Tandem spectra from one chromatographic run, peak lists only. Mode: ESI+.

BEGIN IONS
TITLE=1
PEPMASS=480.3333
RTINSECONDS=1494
89.054 8
91.048 20
93.064 10
103.050 20
105.065 15
107.068 7
119.078 7
121.063 69
131.073 6
133.086 47
147.083 7
273.215 10
291.230 100
292.235 20
309.189 21
317.249 9
335.248 14
353.218 9
397.247 10
415.250 7
441.289 6
459.283 8
END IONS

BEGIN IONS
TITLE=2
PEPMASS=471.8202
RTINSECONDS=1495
91.049 45
93.068 33
103.050 38
104.068 23
105.066 44
109.099 20
121.063 83
271.164 23
273.222 32
277.203 22
289.219 34
291.233 100
292.229 40
313.265 29
315.182 43
317.248 48
353.231 35
423.319 22
427.318 44
452.236 43
453.315 26
469.246 39
END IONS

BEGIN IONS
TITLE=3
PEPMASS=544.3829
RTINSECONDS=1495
103.048 4
105.063 5
121.067 6
133.084 8
289.214 37
290.217 4
291.235 6
297.168 3
313.275 4
315.190 9
333.245 15
334.241 5
359.212 7
403.229 100
404.239 14
405.238 4
439.307 3
527.359 99
528.363 30
529.364 11
542.502 6
544.383 32
END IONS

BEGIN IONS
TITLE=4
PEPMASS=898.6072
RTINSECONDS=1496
91.049 8
115.075 7
131.086 11
133.083 25
134.085 11
261.273 10
291.235 35
292.237 45
293.237 11
300.227 8
309.175 7
334.259 10
353.212 7
355.243 14
397.233 11
486.318 8
493.358 8
530.297 10
882.595 57
883.582 100
884.593 30
895.464 8
END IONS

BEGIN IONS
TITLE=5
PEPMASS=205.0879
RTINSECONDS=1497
94.060 27
102.862 15
105.064 100
117.056 29
121.037 33
125.029 10
146.060 32
END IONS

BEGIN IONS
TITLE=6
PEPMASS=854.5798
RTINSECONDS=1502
91.046 3
107.073 2
121.059 6
122.066 3
133.085 12
247.204 2
273.230 2
291.232 20
292.232 15
309.192 4
317.239 2
335.252 4
336.247 4
353.220 2
397.228 3
413.240 2
441.274 3
837.560 16
838.566 60
839.567 27
840.582 6
854.586 100
END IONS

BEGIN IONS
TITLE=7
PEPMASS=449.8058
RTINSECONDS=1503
91.044 17
102.048 11
103.055 32
104.056 17
107.083 10
121.046 13
133.097 11
289.255 12
291.233 100
297.195 11
299.064 11
300.172 10
310.205 11
311.142 14
340.269 11
376.266 14
407.201 15
430.859 14
431.299 36
432.258 28
433.275 13
447.260 20
END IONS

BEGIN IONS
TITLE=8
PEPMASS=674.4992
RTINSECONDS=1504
133.088 6
273.216 3
287.264 3
291.230 15
297.170 2
309.188 5
317.256 3
323.188 2
335.254 7
353.216 2
379.279 3
383.204 3
397.263 2
503.300 5
529.388 3
535.308 12
657.475 24
658.476 10
659.458 5
661.451 100
662.456 4
674.505 52
END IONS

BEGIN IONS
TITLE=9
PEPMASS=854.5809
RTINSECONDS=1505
89.051 4
117.085 3
121.064 12
122.065 3
133.083 17
147.083 4
247.203 4
248.205 4
273.223 4
291.233 20
292.239 16
335.247 5
336.270 4
353.205 3
354.223 3
397.243 5
398.253 3
837.565 11
838.558 67
839.569 31
840.562 5
854.584 100
END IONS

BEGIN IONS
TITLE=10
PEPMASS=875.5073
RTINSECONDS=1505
123.114 7
299.239 9
315.258 7
338.216 7
353.127 7
357.132 7
427.321 9
447.252 8
449.336 97
450.339 100
451.337 35
507.241 7
517.197 7
556.394 7
561.337 7
594.283 9
641.310 8
698.436 8
726.421 7
814.339 9
824.158 7
875.512 38
END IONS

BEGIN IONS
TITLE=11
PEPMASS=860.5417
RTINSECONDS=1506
132.040 6
268.154 8
285.245 5
299.255 15
313.274 7
313.742 6
341.290 4
391.180 5
398.246 5
425.202 5
436.293 5
449.331 24
456.288 6
546.033 4
574.404 5
615.299 5
691.135 4
727.415 7
775.423 12
789.339 5
822.420 5
860.546 100
END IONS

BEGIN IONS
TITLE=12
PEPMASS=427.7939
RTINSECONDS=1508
105.061 5
112.073 100
113.075 5
121.067 14
129.102 5
130.079 5
291.072 4
291.227 7
292.231 4
307.244 11
308.238 4
324.334 5
367.337 4
368.317 12
372.204 3
385.352 4
409.340 18
409.500 3
410.248 5
410.357 5
411.324 3
426.265 4
END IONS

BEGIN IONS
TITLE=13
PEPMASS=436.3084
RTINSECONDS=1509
91.050 26
103.050 26
107.048 13
119.082 15
120.043 27
121.062 47
132.039 15
133.085 16
262.178 86
263.182 31
273.218 26
289.234 12
291.233 100
292.219 20
301.133 26
317.244 17
353.224 13
385.239 12
401.271 13
415.257 13
418.281 15
436.313 11
END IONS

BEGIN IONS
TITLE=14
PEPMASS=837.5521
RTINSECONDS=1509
109.096 21
291.225 100
292.231 89
294.237 25
310.175 23
317.240 29
324.185 28
335.250 47
335.361 20
344.197 20
353.220 53
380.284 29
387.209 21
397.244 26
401.115 21
441.258 44
486.312 37
574.387 24
672.362 20
816.480 22
821.488 31
837.556 80
END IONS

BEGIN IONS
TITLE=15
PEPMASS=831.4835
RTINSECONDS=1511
95.075 1
151.106 1
285.240 1
294.202 1
299.261 1
314.196 1
380.084 1
420.175 1
432.258 1
436.486 1
498.339 1
499.360 1
505.352 1
508.382 1
654.719 1
655.424 1
745.376 1
746.364 2
747.389 1
749.404 1
749.903 1
831.490 100
END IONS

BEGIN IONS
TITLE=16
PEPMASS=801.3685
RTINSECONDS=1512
155.072 34
281.099 47
327.142 74
345.160 100
346.159 39
363.172 32
367.138 54
380.184 16
413.180 43
431.192 88
432.195 29
449.202 30
453.166 45
499.206 20
517.219 56
518.233 23
535.252 18
585.259 19
603.268 38
625.243 16
689.309 22
775.343 18
END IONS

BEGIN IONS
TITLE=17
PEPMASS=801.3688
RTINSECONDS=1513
155.071 22
259.121 20
277.131 22
281.100 34
327.142 61
328.148 22
345.153 100
346.154 23
363.165 23
367.141 53
413.188 54
431.190 77
432.199 23
449.206 28
453.171 23
499.218 21
517.220 60
535.221 22
539.197 28
603.263 54
689.295 21
775.324 24
END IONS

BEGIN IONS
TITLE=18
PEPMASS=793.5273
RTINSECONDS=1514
121.069 11
273.213 9
283.169 9
289.222 9
291.236 57
292.233 25
299.190 10
309.188 42
335.257 43
336.261 15
353.218 15
397.241 18
485.311 11
603.541 13
604.549 30
605.536 53
606.539 13
661.430 11
662.461 10
667.381 15
668.397 9
793.533 100
END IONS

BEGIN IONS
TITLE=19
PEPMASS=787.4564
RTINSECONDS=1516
519.446 1
784.570 1
787.459 100
END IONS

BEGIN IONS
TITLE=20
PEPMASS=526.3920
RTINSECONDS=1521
105.059 4
133.086 5
291.236 22
321.268 7
339.271 16
355.275 16
356.291 100
357.307 19
359.283 4
373.284 4
374.303 6
375.304 6
403.241 12
466.309 4
492.356 6
493.339 6
498.268 5
509.355 19
510.353 7
524.310 9
524.450 7
526.390 9
END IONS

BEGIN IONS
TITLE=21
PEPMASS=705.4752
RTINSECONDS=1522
121.059 6
133.086 13
273.225 9
279.157 8
291.230 100
292.233 16
299.191 6
309.186 13
317.246 14
318.242 6
327.205 5
335.257 45
371.275 5
379.279 7
397.244 11
441.288 7
579.347 28
580.335 9
617.433 5
661.442 17
662.440 5
705.468 98
END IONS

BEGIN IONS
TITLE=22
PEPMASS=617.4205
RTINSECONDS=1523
277.203 11
283.183 12
291.226 100
292.232 35
297.157 10
299.190 11
309.194 9
335.256 37
371.308 8
379.285 11
419.365 16
421.349 12
447.249 12
491.294 48
492.260 9
573.392 35
574.423 11
584.331 23
585.359 10
603.416 25
615.366 8
617.417 33
END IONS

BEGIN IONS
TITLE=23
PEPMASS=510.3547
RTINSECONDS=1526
95.077 4
133.105 4
281.264 4
288.175 4
301.178 5
321.265 5
327.195 21
339.260 26
340.276 6
342.244 4
356.140 8
356.295 100
357.293 17
358.302 7
372.277 4
374.302 7
375.259 4
431.933 5
495.353 4
507.326 61
508.331 62
510.355 5
END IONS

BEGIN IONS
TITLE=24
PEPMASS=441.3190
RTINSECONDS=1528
78.899 10
93.062 10
105.063 10
107.064 9
109.099 9
119.036 10
121.057 12
131.081 9
147.080 11
165.087 11
282.301 12
291.227 22
303.063 10
315.179 100
335.245 9
387.318 11
405.302 9
408.257 9
423.249 9
425.288 10
427.303 18
439.391 21
END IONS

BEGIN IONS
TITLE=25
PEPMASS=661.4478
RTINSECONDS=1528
121.067 12
133.089 7
265.165 5
273.219 5
274.223 5
291.230 100
292.231 23
299.190 6
309.187 12
310.186 7
317.252 16
318.244 5
335.256 53
336.257 13
353.215 6
385.214 5
397.236 5
535.312 24
536.313 7
573.402 7
617.428 10
661.439 71
END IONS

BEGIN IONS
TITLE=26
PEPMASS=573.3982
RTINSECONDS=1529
93.067 10
105.072 11
121.070 24
273.228 10
277.262 9
279.149 13
291.227 100
292.238 38
335.250 27
336.240 10
346.094 8
359.212 13
377.249 8
403.221 35
447.255 33
447.452 12
448.261 18
529.384 26
530.383 9
559.365 11
570.454 10
573.404 25
END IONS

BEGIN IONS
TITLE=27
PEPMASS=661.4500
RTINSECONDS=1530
91.049 4
121.065 9
133.078 17
273.217 8
289.233 7
291.231 100
292.232 20
299.184 7
309.189 9
317.248 16
323.184 5
335.251 37
336.264 12
353.210 4
397.255 6
491.265 5
535.308 32
536.316 10
573.400 4
617.423 9
618.428 5
661.450 55
END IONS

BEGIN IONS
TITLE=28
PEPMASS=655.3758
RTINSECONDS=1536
653.386 1
655.381 100
END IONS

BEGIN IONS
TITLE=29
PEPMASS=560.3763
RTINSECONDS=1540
103.039 41
105.061 6
107.053 7
131.068 10
135.075 6
285.165 37
286.177 7
291.234 25
292.229 7
315.181 8
317.254 5
335.263 18
349.249 5
353.202 9
359.204 9
371.204 7
417.212 100
418.217 28
423.304 13
543.354 40
544.357 20
560.376 97
END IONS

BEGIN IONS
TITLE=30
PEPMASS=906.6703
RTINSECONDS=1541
99.074 22
283.117 21
291.220 23
292.250 19
316.954 19
360.351 23
367.124 20
407.323 29
423.313 34
426.316 25
454.298 22
470.165 21
477.182 19
495.403 26
508.270 21
524.381 19
665.392 21
717.572 19
771.508 31
772.495 100
891.610 21
892.688 27
END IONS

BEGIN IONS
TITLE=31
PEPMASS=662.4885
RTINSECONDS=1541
121.062 2
133.088 2
273.219 3
291.228 24
292.236 5
299.182 2
309.191 3
335.254 10
336.253 3
337.261 2
353.217 5
403.229 2
441.316 2
491.279 4
492.288 2
535.313 5
536.325 2
617.424 16
618.422 8
659.391 2
660.386 2
662.480 100
END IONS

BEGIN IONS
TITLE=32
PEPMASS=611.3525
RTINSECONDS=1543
609.352 1
611.355 100
END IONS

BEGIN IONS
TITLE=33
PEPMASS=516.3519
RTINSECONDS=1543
91.046 7
103.037 48
107.050 7
119.046 4
121.064 7
271.149 5
277.204 4
291.235 37
292.220 13
303.235 8
309.175 19
310.180 12
315.186 14
335.254 5
345.178 4
359.197 4
373.183 100
374.205 12
499.330 17
499.506 6
500.303 5
516.351 20
END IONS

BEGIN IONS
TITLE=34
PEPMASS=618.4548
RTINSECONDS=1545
107.076 2
118.072 2
119.078 2
121.063 4
133.085 3
273.222 5
291.230 34
292.236 8
309.200 3
317.249 4
335.257 12
336.267 3
359.199 2
403.240 2
447.269 8
448.266 3
491.281 8
492.281 2
529.372 3
573.392 26
574.402 7
618.452 100
END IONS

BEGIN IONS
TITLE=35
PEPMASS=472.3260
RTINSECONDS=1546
91.048 6
98.977 14
103.038 27
105.072 5
107.097 6
121.073 9
131.071 4
265.148 4
266.132 4
271.158 5
283.154 18
291.236 13
292.231 6
299.253 100
300.251 15
303.227 7
329.161 87
330.166 18
341.333 4
355.256 4
454.346 7
455.285 8
END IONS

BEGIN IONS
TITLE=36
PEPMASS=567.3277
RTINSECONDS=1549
565.330 1
567.328 100
END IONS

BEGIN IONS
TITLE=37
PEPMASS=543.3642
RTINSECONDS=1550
89.052 4
91.048 5
103.051 3
105.067 6
119.075 6
121.062 31
127.144 3
131.072 6
133.083 85
147.080 8
165.090 17
177.114 24
209.125 4
291.232 41
315.180 7
317.245 4
335.258 21
359.208 7
403.233 69
485.348 5
529.372 100
530.375 7
END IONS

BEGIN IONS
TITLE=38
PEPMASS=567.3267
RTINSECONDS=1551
565.349 1
567.328 100
END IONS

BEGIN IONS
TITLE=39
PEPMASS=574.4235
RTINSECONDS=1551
103.046 2
105.067 2
107.045 6
121.065 4
133.087 7
273.219 6
291.231 54
292.234 13
293.242 2
315.189 4
317.257 4
335.262 11
336.262 4
359.202 4
403.231 18
404.215 3
447.255 10
448.260 6
485.328 2
529.375 27
530.370 10
574.427 100
END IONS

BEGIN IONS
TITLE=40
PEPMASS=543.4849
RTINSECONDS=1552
89.053 5
91.048 8
103.050 4
105.067 7
119.075 7
121.062 35
131.072 6
133.083 87
147.079 10
165.089 24
177.113 33
209.124 7
291.232 39
315.180 8
317.247 4
335.257 19
359.207 8
403.233 69
404.233 4
485.346 5
529.372 100
530.376 10
END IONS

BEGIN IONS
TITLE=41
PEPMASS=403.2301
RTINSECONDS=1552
104.051 34
113.088 34
119.076 29
120.045 22
123.122 23
269.164 24
277.204 100
278.087 33
283.261 30
291.254 25
295.224 84
296.233 40
297.240 33
301.271 22
353.225 37
354.257 22
356.254 29
365.089 36
374.237 29
384.302 43
400.200 21
401.267 49
END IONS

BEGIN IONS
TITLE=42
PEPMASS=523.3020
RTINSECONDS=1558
521.294 1
523.302 100
END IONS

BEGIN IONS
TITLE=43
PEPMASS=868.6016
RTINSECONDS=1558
121.100 35
261.230 59
306.241 58
306.368 33
307.247 36
314.242 35
327.147 100
345.156 43
413.187 76
414.160 34
431.195 58
496.286 43
517.251 63
535.227 48
603.227 79
636.746 35
671.261 34
852.555 72
853.587 90
853.798 42
854.535 34
854.681 33
END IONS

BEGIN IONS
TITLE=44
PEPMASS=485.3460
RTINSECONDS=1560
89.033 2
91.048 5
103.052 7
104.057 3
105.072 5
107.076 2
117.059 3
118.073 3
121.062 10
133.089 9
271.148 11
273.225 3
289.255 6
291.231 100
292.240 14
315.187 22
316.187 6
335.254 7
359.205 58
360.214 12
441.331 7
485.353 8
END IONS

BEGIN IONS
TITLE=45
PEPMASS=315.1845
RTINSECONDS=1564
92.045 20
92.932 14
95.081 26
103.051 21
104.060 17
119.869 11
121.067 100
271.099 23
280.898 8
282.241 14
296.317 16
297.165 24
298.255 21
298.762 6
300.235 36
304.988 7
312.846 6
313.221 7
END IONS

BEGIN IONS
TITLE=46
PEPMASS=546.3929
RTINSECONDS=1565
91.047 6
105.066 6
107.053 5
119.073 7
121.062 38
133.084 69
135.081 7
147.080 8
165.092 9
177.116 11
291.232 45
292.234 9
315.179 8
335.258 21
359.207 7
403.233 72
404.236 17
485.344 5
529.372 100
530.376 37
531.375 7
546.399 30
END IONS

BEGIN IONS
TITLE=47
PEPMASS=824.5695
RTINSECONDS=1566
121.061 5
261.208 7
262.215 6
263.215 2
291.247 2
305.246 13
306.247 2
349.293 4
353.221 3
375.253 2
420.125 2
430.351 3
474.353 2
475.409 2
477.531 2
632.420 2
789.547 4
807.543 13
808.550 24
809.563 6
810.557 3
824.571 100
END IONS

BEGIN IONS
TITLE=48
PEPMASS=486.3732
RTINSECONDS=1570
91.058 6
99.038 11
103.056 4
105.067 10
121.063 19
128.065 3
271.152 3
273.206 6
291.229 51
292.232 18
314.914 3
315.178 100
316.187 20
317.214 3
335.260 6
359.208 30
360.205 4
441.323 58
442.328 9
451.309 4
467.317 3
486.376 96
END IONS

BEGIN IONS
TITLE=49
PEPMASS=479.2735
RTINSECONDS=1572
426.301 1
477.284 5
479.276 100
END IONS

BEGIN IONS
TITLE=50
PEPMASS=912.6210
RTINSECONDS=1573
121.057 43
261.231 100
305.227 41
306.261 46
315.107 47
331.212 35
353.269 51
375.246 40
394.298 44
397.257 36
439.297 38
455.539 38
463.245 38
580.078 42
590.673 36
610.221 44
617.430 38
777.328 40
790.772 43
871.931 41
897.600 48
898.514 55
END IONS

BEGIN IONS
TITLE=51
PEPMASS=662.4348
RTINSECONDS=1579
94.057 2
108.079 3
142.087 4
361.254 4
452.369 4
464.384 7
482.381 100
483.386 28
484.397 3
500.387 4
501.382 2
644.442 6
645.444 4
646.413 2
660.454 3
END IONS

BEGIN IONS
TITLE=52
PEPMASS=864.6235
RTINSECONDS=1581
89.048 23
107.096 16
121.075 17
133.096 16
261.216 18
283.112 14
299.248 18
301.272 16
331.075 17
331.231 20
336.268 15
375.237 14
414.330 18
414.477 16
424.289 16
463.347 100
464.335 22
557.243 29
668.501 16
848.587 48
851.560 96
864.619 30
END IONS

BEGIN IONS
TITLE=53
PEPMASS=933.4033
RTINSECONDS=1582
95.085 20
281.098 100
329.248 23
345.148 19
367.130 99
368.140 37
371.308 18
379.172 19
413.166 18
453.190 73
454.165 27
455.183 23
471.232 16
539.209 48
540.214 29
558.265 16
589.200 17
625.233 43
626.237 21
643.255 29
711.280 17
891.670 16
END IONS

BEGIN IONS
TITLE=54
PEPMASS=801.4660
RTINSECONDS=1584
99.076 2
129.074 3
260.122 2
275.201 2
287.262 2
299.270 2
303.965 2
353.214 2
354.139 2
375.246 5
407.310 2
423.306 3
440.148 2
477.350 2
497.453 2
525.228 3
622.555 2
643.116 2
648.398 2
689.299 2
787.469 3
801.471 100
END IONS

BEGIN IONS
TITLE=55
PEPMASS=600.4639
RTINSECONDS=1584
133.086 5
291.225 10
323.183 4
327.196 8
335.251 6
359.209 5
371.233 5
397.235 4
415.254 100
415.404 4
416.248 21
443.267 7
447.255 5
569.393 4
583.445 6
584.416 5
585.409 12
586.406 4
587.402 26
597.373 4
598.428 4
600.459 24
END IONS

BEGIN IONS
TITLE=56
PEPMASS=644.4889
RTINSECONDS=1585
121.060 6
133.091 2
147.075 2
261.225 4
277.203 3
287.233 4
305.240 18
309.188 4
321.244 2
331.244 2
349.268 11
443.275 3
459.281 32
460.276 7
491.280 22
543.384 4
555.383 4
587.407 3
613.438 2
631.439 100
632.438 3
644.488 21
END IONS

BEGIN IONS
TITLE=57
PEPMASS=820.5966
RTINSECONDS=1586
87.041 6
107.043 6
133.085 10
261.221 24
305.242 22
309.191 12
349.275 7
353.196 10
378.110 6
437.367 7
483.369 6
496.434 7
540.428 7
591.379 8
605.536 7
803.562 8
804.592 31
805.578 10
805.767 8
807.542 60
807.753 10
820.600 100
END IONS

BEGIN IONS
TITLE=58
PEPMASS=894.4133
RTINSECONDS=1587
98.988 35
260.797 31
273.240 31
281.102 75
341.149 32
345.152 70
357.140 33
367.144 72
368.111 38
373.144 39
377.187 34
385.139 38
405.170 38
413.174 36
419.260 31
431.193 72
453.160 100
454.189 46
539.203 86
711.242 55
720.203 35
721.329 38
END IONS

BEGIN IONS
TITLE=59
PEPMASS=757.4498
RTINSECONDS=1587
121.093 1
133.078 2
284.106 1
291.255 1
295.236 1
300.677 1
303.200 1
304.102 1
353.232 2
357.144 2
375.255 3
411.354 1
419.260 1
421.285 2
486.316 1
566.524 2
569.422 1
741.519 2
742.518 1
754.493 2
755.446 2
757.442 100
END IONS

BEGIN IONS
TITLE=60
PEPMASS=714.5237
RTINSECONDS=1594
123.107 22
287.274 32
291.208 48
318.118 45
325.207 25
331.238 44
349.254 38
357.150 37
365.157 29
373.327 39
375.241 100
409.280 26
489.382 22
523.390 35
573.387 25
618.455 26
697.507 94
698.487 37
699.491 31
700.420 22
711.430 62
712.448 63
END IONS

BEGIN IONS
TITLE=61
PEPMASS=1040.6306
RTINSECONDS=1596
103.047 15
105.067 100
133.094 12
163.121 6
313.252 6
329.184 35
330.179 14
357.180 10
361.285 5
373.210 6
375.249 9
390.153 5
418.132 7
445.354 6
463.399 9
465.211 5
537.502 6
729.353 7
730.308 7
734.399 7
1023.549 9
1040.635 88
END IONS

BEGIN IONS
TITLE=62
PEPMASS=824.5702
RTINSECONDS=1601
95.081 1
105.067 1
111.113 1
121.065 3
122.058 1
133.082 2
134.084 2
261.222 7
262.230 3
287.254 2
305.240 9
306.248 5
309.207 2
331.247 1
350.289 1
393.282 1
397.239 4
667.358 2
807.542 14
808.549 19
809.549 9
824.567 100
END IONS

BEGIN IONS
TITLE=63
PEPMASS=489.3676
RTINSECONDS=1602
104.049 21
105.063 28
106.062 22
117.078 46
120.040 26
121.060 23
132.062 60
133.080 21
146.054 75
230.146 64
248.172 91
249.156 23
265.153 24
291.222 31
312.206 20
330.199 29
335.289 34
347.235 75
433.296 25
453.340 22
471.319 24
487.388 100
END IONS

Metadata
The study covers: Salinispora, Pseudomonas stutzeri, Pseudomonas plecoglossicida, Bacillus velezensis
Acquired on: micrOTOF-Q II
Preparation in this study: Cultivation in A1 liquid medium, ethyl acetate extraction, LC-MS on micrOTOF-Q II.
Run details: extract: ethyl acetate; medium: A1 liquid medium; material: culture extract
Data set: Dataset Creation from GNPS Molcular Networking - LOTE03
